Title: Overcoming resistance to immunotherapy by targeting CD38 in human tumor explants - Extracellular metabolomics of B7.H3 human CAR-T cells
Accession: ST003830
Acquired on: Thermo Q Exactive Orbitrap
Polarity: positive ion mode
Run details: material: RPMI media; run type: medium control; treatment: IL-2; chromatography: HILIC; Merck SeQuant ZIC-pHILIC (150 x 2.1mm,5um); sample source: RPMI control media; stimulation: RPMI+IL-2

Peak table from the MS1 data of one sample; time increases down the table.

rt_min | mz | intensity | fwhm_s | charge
18.18 | 616.706 | 3.9e5 | 12 | -
18.18 | 428.821 | 3.7e5 | 14 | -
18.19 | 244.884 | 4.4e5 | 13 | -
18.19 | 718.725 | 3.6e5 | 10 | -
18.21 | 80.954 | 8.5e5 | 14 | -
18.21 | 392.288 | 4.1e5 | 13 | -
18.21 | 429.240 | 3.9e5 | 5 | -
18.23 | 132.102 | 1.3e6 | 15 | -
18.23 | 488.761 | 4.6e5 | 14 | -
18.25 | 216.868 | 2.0e6 | 14 | -
18.25 | 284.838 | 1.6e6 | 13 | -
18.25 | 366.822 | 1.1e6 | 14 | -
18.25 | 96.928 | 1.0e6 | 17 | -
18.25 | 444.771 | 9.1e5 | 13 | -
18.25 | 161.905 | 5.9e5 | 16 | -
18.25 | 300.812 | 5.7e5 | 14 | -
18.25 | 218.866 | 4.4e5 | 13 | -
18.25 | 160.894 | 4.0e5 | 9 | -
18.25 | 550.736 | 3.7e5 | 13 | -
18.25 | 406.776 | 3.5e5 | 14 | -
18.25 | 260.858 | 3.4e5 | 12 | -
18.25 | 344.840 | 3.1e5 | 14 | -
18.25 | 612.761 | 3.0e5 | 14 | -
18.25 | 160.908 | 3.0e5 | 14 | -
18.25 | 460.745 | 3.0e5 | 14 | -
18.25 | 164.898 | 3.0e5 | 15 | -
18.27 | 298.814 | 1.9e6 | 15 | -
18.27 | 338.806 | 1.5e6 | 13 | -
18.27 | 404.778 | 1.1e6 | 15 | -
18.27 | 382.796 | 6.4e5 | 12 | -
18.27 | 340.804 | 5.2e5 | 9 | -
18.27 | 466.779 | 4.2e5 | 15 | -
18.27 | 526.717 | 3.6e5 | 22 | -
18.27 | 420.752 | 3.1e5 | 18 | -
18.29 | 124.087 | 1.5e6 | 5 | -
18.33 | 354.780 | 3.5e5 | 15 | -
18.43 | 210.089 | 4.8e5 | 31 | -
18.43 | 243.981 | 3.2e5 | 20 | -
18.43 | 277.095 | 3.0e5 | 28 | -
18.45 | 250.051 | 2.5e6 | 30 | 1
